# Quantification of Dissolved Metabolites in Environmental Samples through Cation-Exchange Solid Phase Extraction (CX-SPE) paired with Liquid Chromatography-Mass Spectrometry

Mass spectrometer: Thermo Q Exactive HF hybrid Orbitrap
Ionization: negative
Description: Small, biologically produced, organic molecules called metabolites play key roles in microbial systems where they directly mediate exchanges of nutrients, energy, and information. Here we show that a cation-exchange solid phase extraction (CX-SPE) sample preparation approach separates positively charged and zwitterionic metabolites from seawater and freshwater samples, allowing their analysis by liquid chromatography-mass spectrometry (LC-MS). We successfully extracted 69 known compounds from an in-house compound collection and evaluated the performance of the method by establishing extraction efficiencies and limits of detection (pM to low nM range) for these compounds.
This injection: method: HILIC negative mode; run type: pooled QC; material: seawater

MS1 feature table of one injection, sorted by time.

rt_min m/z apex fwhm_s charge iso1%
1.45 273.150 5.1e4 7 - -
1.45 155.035 4.6e4 13 - -
1.45 329.176 4.0e4 5 - -
1.47 281.151 2.2e5 8 - -
1.47 235.113 1.3e5 8 - -
1.47 267.103 1.1e5 6 - -
1.47 303.124 9.8e4 11 - -
1.47 221.045 9.6e4 6 - -
1.47 285.113 8.6e4 11 - -
1.47 329.086 6.6e4 8 - -
1.47 317.176 6.2e4 6 - -
1.47 178.087 6.1e4 4 - -
1.47 235.134 4.8e4 11 - -
1.47 317.049 4.7e4 6 - -
1.47 345.134 4.0e4 7 - -
1.48 269.082 2.8e5 10 1 16
1.48 213.149 2.4e5 9 - -
1.48 257.119 1.8e5 9 - -
1.48 207.066 1.3e5 8 - -
1.48 279.033 1.2e5 6 - -
1.48 174.078 1.2e5 10 - -
1.48 251.108 1.1e5 6 - -
1.48 161.046 9.8e4 13 - -
1.48 79.029 9.0e4 11 - -
1.48 295.098 7.8e4 9 - -
1.48 287.093 7.6e4 10 - -
1.48 164.082 7.2e4 9 - -
1.48 225.015 6.7e4 8 - -
1.48 123.901 6.0e4 56 - -
1.48 243.139 5.8e4 9 - -
1.48 219.139 5.7e4 8 - -
1.48 170.027 4.7e4 12 - -
1.50 210.023 3.3e5 6 - -
1.50 209.097 3.3e5 7 - -
1.50 196.024 2.4e5 17 - -
1.50 258.044 1.6e5 11 - -
1.50 301.054 1.5e5 8 - -
1.50 217.123 1.2e5 7 - -
1.50 303.034 1.1e5 7 - -
1.50 329.049 1.1e5 9 - -
1.50 279.103 1.0e5 8 - -
1.50 225.091 9.6e4 11 - -
1.50 315.124 9.3e4 12 - -
1.50 261.077 9.2e4 7 - -
1.50 303.161 7.1e4 10 - -
1.52 243.103 2.5e5 10 - -
1.52 217.087 1.9e5 7 - -
1.52 245.118 1.4e5 11 - -
1.52 297.078 1.0e5 6 - -
1.52 289.109 1.0e5 11 - -
1.52 291.124 9.0e4 4 - -
1.52 215.107 8.0e4 7 - -
1.53 191.107 1.9e5 8 - -
1.53 308.027 1.7e5 9 - -
1.53 259.134 9.8e4 10 - -
1.53 160.051 8.5e4 13 - -
1.53 119.024 8.3e4 14 - -
1.55 306.880 2.7e5 6 - -
1.55 197.020 2.4e5 9 - -
1.55 259.098 2.3e5 17 - -
1.55 287.129 1.3e5 14 - -
1.55 339.200 1.2e5 4 - -
1.55 277.108 1.0e5 8 - -
1.56 90.009 3.1e5 26 - -
1.56 186.078 2.6e5 10 - -
1.56 193.050 2.3e5 8 - -
1.56 144.056 2.2e5 14 - -
1.56 304.882 2.2e5 4 - -
1.56 308.878 1.9e5 4 - -
1.56 116.024 1.7e5 13 - -
1.56 169.123 1.6e5 6 - -
1.56 123.067 1.3e5 12 - -
1.56 78.918 9.2e4 9 - -
1.58 215.165 2.9e5 5 - -
1.58 159.102 2.7e5 6 - -
1.58 189.091 2.2e5 14 - -
1.58 203.071 2.1e5 6 - -
1.58 202.050 2.0e5 4 - -
1.58 203.108 1.8e5 12 - -
1.58 224.002 1.7e5 6 - -
1.58 196.065 1.7e5 7 - -
1.58 245.082 1.7e5 8 - -
1.58 105.959 1.5e5 4 - -
1.58 162.078 1.5e5 6 - -
1.58 157.011 1.5e5 7 - -
1.58 63.960 1.4e5 12 - -
1.60 158.007 3.3e5 133 - -
1.60 227.129 3.2e5 6 - -
1.60 226.010 3.2e5 7 - -
1.60 92.049 3.1e5 22 - -
1.60 211.786 2.0e5 7 - -
1.60 229.086 2.0e5 8 - -
1.60 250.037 1.7e5 263 - -
1.60 227.093 1.5e5 18 - -
1.60 261.114 1.4e5 23 - -
1.60 139.075 1.3e5 8 - -
1.61 225.023 3.1e5 7 - -
1.61 167.009 2.8e5 5 - -
1.61 100.985 2.8e5 281 - -
1.61 219.102 2.3e5 10 - -
1.61 211.067 2.3e5 8 - -
1.61 177.030 2.3e5 7 - -
1.61 80.011 1.9e5 20 - -
1.63 283.629 2.7e5 14 - -
1.63 116.933 2.3e5 127 - -
1.63 211.847 2.1e5 12 - -
1.63 153.037 2.0e5 6 - -
1.63 168.058 1.4e5 28 - -
1.63 381.204 1.4e5 16 - -
1.63 132.867 1.4e5 22 - -
1.63 167.107 1.3e5 10 - -
1.63 180.030 1.3e5 15 - -
1.64 135.035 3.1e5 11 - -
1.64 108.020 3.1e5 7 - -
1.64 325.185 2.5e5 96 - -
1.64 231.102 2.1e5 10 - -
1.64 122.967 2.0e5 9 - -
1.64 114.019 1.6e5 6 - -
1.64 121.040 1.3e5 8 - -
1.64 149.046 1.3e5 26 - -
1.66 246.057 3.2e5 105 - -
1.66 224.056 3.0e5 9 - -
1.66 251.071 2.6e5 9 - -
1.66 238.108 2.6e5 122 - -
1.66 91.980 1.9e5 10 - -
1.66 239.140 1.7e5 17 - -
1.66 175.076 1.6e5 10 - -
1.66 233.081 1.5e5 5 - -
1.66 61.036 1.0e5 14 - -
1.67 168.102 3.1e5 5 - -
1.67 61.116 3.0e5 13 - -
1.67 148.952 3.0e5 79 - -
1.67 61.017 2.7e5 24 - -
1.67 235.122 2.3e5 14 - -
1.67 155.107 2.0e5 6 - -
1.67 102.055 1.9e5 13 - -
1.67 231.992 1.7e5 4 - -
1.67 112.998 1.6e5 7 - -
1.69 61.027 1.5e5 8 - -
1.70 191.071 2.8e5 18 - -
1.70 201.113 2.0e5 13 - -
1.70 180.066 1.4e5 7 - -
1.70 154.947 1.4e5 13 - -
1.70 153.091 9.0e4 18 - -
1.72 225.056 2.4e5 10 - -
1.72 248.054 1.3e5 15 - -
1.72 72.008 1.1e5 22 - -
1.72 161.060 1.1e5 10 - -
1.72 205.050 1.0e5 4 - -
1.72 63.999 9.9e4 9 - -
1.74 201.981 3.3e5 7 - -
1.74 61.116 2.4e5 8 - -
1.74 109.999 1.8e5 6 - -
1.74 151.039 1.5e5 5 - -
1.74 197.082 1.1e5 5 - -
1.74 202.073 9.9e4 22 - -
1.74 72.992 9.8e4 21 - -
1.74 191.035 9.6e4 7 - -
1.74 337.331 9.2e4 16 - -
1.75 118.029 1.9e5 7 - -
1.75 242.013 1.1e5 6 - -
1.77 126.904 3.2e5 20 - -
1.77 172.062 2.2e5 4 - -
1.77 116.024 2.1e5 8 - -
1.77 135.067 2.0e5 5 - -
1.77 175.062 2.0e5 5 - -
1.77 162.078 1.6e5 6 - -
1.77 161.046 1.3e5 4 - -
1.77 119.060 1.3e5 7 - -
1.77 187.040 1.1e5 7 - -
1.77 135.055 1.0e5 7 - -
1.77 79.029 8.5e4 22 - -
1.77 160.062 8.4e4 6 - -
1.77 148.062 8.4e4 5 - -
1.77 94.040 7.8e4 6 - -
1.77 99.055 6.5e4 43 - -
1.77 170.118 6.2e4 9 - -
1.77 247.061 5.8e4 8 - -
1.77 151.076 5.1e4 9 - -
1.77 164.082 4.9e4 7 - -
1.77 164.046 4.8e4 7 - -
1.78 213.015 2.8e5 7 - -
1.78 260.130 7.0e4 7 - -
1.78 271.098 4.9e4 7 - -
1.78 137.060 4.9e4 7 - -
1.78 135.081 4.1e4 5 - -
1.78 87.019 4.1e4 6 - -
1.80 226.994 3.0e5 17 - -
1.80 232.968 2.6e5 7 - -
1.80 207.012 1.8e5 7 - -
1.80 205.036 1.8e5 5 - -
1.80 228.160 1.1e5 8 - -
1.80 215.092 9.0e4 7 - -
1.80 189.022 8.6e4 5 - -
1.80 195.102 7.0e4 10 - -
1.80 100.003 6.5e4 17 - -
1.80 420.171 5.4e4 7 - -
1.80 229.976 4.4e4 5 - -
1.81 227.002 3.2e5 11 - -
1.81 311.035 2.2e5 6 - -
1.81 185.064 1.8e5 5 - -
1.81 234.965 9.5e4 5 - -
1.81 381.090 6.6e4 4 - -
1.81 127.058 6.0e4 5 - -
1.81 117.018 6.0e4 44 - -
1.81 99.008 5.3e4 7 - -
1.81 88.003 4.7e4 7 - -
1.83 187.133 3.3e5 8 - -
1.83 179.071 1.9e5 12 - -
1.83 197.986 6.5e4 8 - -
1.84 170.027 1.1e5 13 - -
1.84 175.097 9.1e4 14 - -
1.84 215.009 8.5e4 16 - -
1.84 145.123 8.0e4 7 - -
1.84 122.024 7.9e4 9 - -
1.84 378.146 5.0e4 6 - -
1.84 221.155 4.6e4 7 - -
1.86 200.986 2.7e5 9 - -
1.86 154.087 2.1e5 29 - -
1.86 211.007 1.3e5 5 - -
1.86 189.030 1.3e5 6 - -
1.86 269.082 8.7e4 10 - -
1.86 97.065 6.4e4 11 - -
1.86 175.006 4.6e4 5 - -
1.86 123.019 4.6e4 21 - -
1.86 111.008 4.5e4 14 - -
1.86 124.039 4.4e4 8 - -
1.87 141.091 1.2e5 12 - -
1.87 155.035 7.5e4 16 - -
1.87 167.836 6.2e4 22 - -
1.87 326.188 4.2e4 32 - -
1.89 200.938 1.7e5 5 - -
1.89 155.071 1.7e5 7 - -
1.91 79.956 3.1e5 26 - -
1.91 193.050 2.9e5 6 - -
1.91 237.077 2.2e5 7 - -
1.91 421.004 1.9e5 5 - -
1.91 270.027 1.2e5 8 - -
1.91 300.171 1.2e5 12 - -
1.91 260.982 7.9e4 7 - -
1.91 71.013 7.7e4 37 - -
1.91 225.008 7.3e4 7 - -
1.91 300.980 7.3e4 20 - -
1.91 92.026 7.0e4 7 - -
1.91 269.103 6.1e4 24 - -
1.91 225.077 5.1e4 10 - -
1.92 410.095 2.8e5 7 1 21
1.92 136.051 2.7e5 16 - -
1.92 457.075 2.5e5 4 - -
1.92 122.035 2.5e5 4 - -
1.92 61.116 2.2e5 17 - -
1.92 111.019 1.6e5 9 - -
1.92 306.086 1.5e5 7 - -
1.92 149.024 1.5e5 6 - -
1.92 76.987 1.3e5 9 - -
1.92 198.281 1.2e5 4 - -
1.92 199.736 1.1e5 5 - -
1.92 388.051 1.1e5 7 - -
1.92 108.020 1.1e5 7 - -
1.92 189.113 1.0e5 7 - -
1.92 306.076 8.2e4 7 - -
1.92 140.968 8.1e4 6 - -
1.92 372.973 7.8e4 7 - -
1.92 169.833 7.7e4 21 - -
1.92 140.046 7.7e4 19 - -
1.92 229.063 7.3e4 16 - -
1.92 92.032 7.2e4 12 - -
1.92 212.020 6.7e4 9 - -
1.92 158.071 6.5e4 10 - -
1.92 157.011 6.2e4 15 - -
1.92 150.030 6.1e4 5 - -
1.92 339.905 6.1e4 22 - -
1.92 139.050 6.1e4 15 - -
1.92 241.109 5.1e4 14 - -
1.92 419.186 4.2e4 10 - -
1.94 129.055 2.7e5 6 - -
1.94 275.058 2.1e5 7 - -
1.94 146.071 1.7e5 8 - -
1.94 134.071 1.2e5 11 - -
1.94 61.027 9.4e4 24 - -
1.94 119.034 8.6e4 16 - -
1.94 110.071 6.6e4 10 - -
1.94 122.071 6.1e4 19 - -
1.94 126.055 4.4e4 7 - -
1.95 296.142 1.1e5 9 - -
1.95 147.044 8.3e4 12 - -
1.95 210.949 7.7e4 6 - -
1.95 281.161 7.5e4 6 - -
1.95 224.002 6.8e4 8 - -
1.95 153.006 6.3e4 4 - -
1.95 195.066 5.7e4 18 - -
1.97 229.018 2.7e5 8 - -
1.97 168.030 2.6e5 7 - -
1.97 146.024 2.4e5 8 - -
1.97 187.097 1.9e5 9 - -
1.97 84.019 8.9e4 9 - -
1.97 107.037 7.6e4 25 - -
1.97 651.343 6.9e4 5 - -
1.97 188.093 6.7e4 9 - -
1.97 136.991 3.9e4 15 - -
1.98 116.024 1.7e5 8 - -
1.98 193.017 1.6e5 5 - -
1.98 198.078 1.4e5 18 - -
1.98 89.013 1.3e5 11 - -
1.98 162.078 1.1e5 8 - -
1.98 210.078 9.5e4 13 - -
1.98 258.044 8.8e4 7 - -
1.98 139.016 8.6e4 5 - -
1.98 115.029 8.3e4 9 - -
1.98 170.004 7.5e4 4 - -
1.98 176.082 7.3e4 6 - -
1.98 148.112 7.0e4 4 - -
1.98 204.088 6.8e4 7 - -
1.98 125.006 6.6e4 7 - -
1.98 207.066 6.6e4 18 - -
1.98 164.082 5.0e4 18 - -
1.98 234.077 5.0e4 10 - -
1.98 221.154 4.9e4 16 - -
2.00 171.011 2.5e5 6 - -
2.00 172.991 1.3e5 6 - -
2.00 145.086 1.3e5 11 - -
2.00 183.082 6.7e4 5 - -
2.00 152.022 5.6e4 6 - -
2.00 137.046 4.3e4 6 - -
2.01 139.006 3.2e5 19 - -
2.01 226.010 3.1e5 6 - -
2.01 131.070 3.1e5 6 - -
2.01 169.066 2.0e5 5 - -
2.01 214.145 1.6e5 6 - -
2.01 133.065 1.6e5 10 - -
2.01 181.025 1.3e5 8 - -
2.01 228.033 1.3e5 7 - -
2.01 451.330 1.2e5 16 - -
2.01 169.958 1.0e5 4 - -
2.01 154.014 6.9e4 17 - -
2.01 175.040 6.5e4 15 - -
2.01 218.050 6.3e4 13 - -
2.01 514.325 5.9e4 12 - -
2.01 150.082 5.8e4 6 - -
2.01 228.205 5.6e4 11 - -
2.01 178.054 4.3e4 14 - -
2.03 181.086 1.0e5 12 - -
2.03 182.020 7.8e4 6 - -
2.03 237.134 7.4e4 6 - -
2.03 119.049 6.2e4 5 - -
2.03 123.081 4.1e4 12 - -
2.05 196.007 2.2e5 6 - -
2.05 224.985 4.9e4 7 - -
2.05 97.028 4.3e4 18 - -
2.05 93.045 4.2e4 13 - -
2.05 166.957 4.0e4 13 - -
2.06 185.990 2.7e5 6 - -
2.06 196.025 1.4e5 8 - -
2.06 150.049 1.3e5 7 - -
2.06 396.079 9.5e4 5 - -
2.06 84.044 6.9e4 20 - -
2.06 269.969 6.5e4 5 - -
2.06 392.972 6.3e4 4 - -
2.06 174.055 6.1e4 14 - -
2.06 121.065 4.5e4 9 - -
2.06 336.391 4.4e4 5 - -
2.06 265.157 4.3e4 14 - -
2.06 160.076 3.9e4 14 - -
2.08 161.081 2.9e5 7 - -
2.08 637.327 9.4e4 6 - -
2.08 235.061 9.1e4 8 - -
2.08 112.039 8.0e4 13 - -
2.08 150.001 7.5e4 7 - -
2.08 137.060 6.9e4 6 - -
2.08 212.016 6.5e4 14 - -
2.08 379.139 5.5e4 10 - -
2.08 336.402 5.4e4 6 - -
2.08 328.156 3.9e4 9 - -
2.09 173.081 3.0e5 6 - -
2.09 228.089 5.1e4 8 - -
2.11 167.997 2.3e5 6 - -
2.11 195.082 1.1e5 7 - -
2.11 135.062 9.3e4 7 - -
2.11 487.306 7.4e4 16 - -
2.11 100.960 6.5e4 24 - -
2.11 212.134 4.9e4 6 - -
2.11 178.081 4.0e4 5 - -
2.12 224.014 1.8e5 10 2 26
2.12 195.071 8.7e4 7 - -
2.12 220.062 8.2e4 13 - -
2.12 174.970 7.9e4 6 - -
2.12 188.035 4.1e4 6 - -
2.12 219.066 4.0e4 7 - -
2.14 61.002 2.3e5 10 - -
2.14 217.108 6.3e4 14 - -
2.14 106.980 6.2e4 7 - -
2.14 193.108 6.1e4 4 - -
2.14 134.864 5.6e4 16 - -
2.14 275.093 4.8e4 12 - -
2.15 151.039 2.3e5 7 - -
2.15 136.016 9.0e4 5 - -
2.15 211.912 6.3e4 16 - -
2.15 105.055 4.2e4 5 - -
2.17 185.082 2.6e5 12 - -
2.17 243.033 1.3e5 6 - -
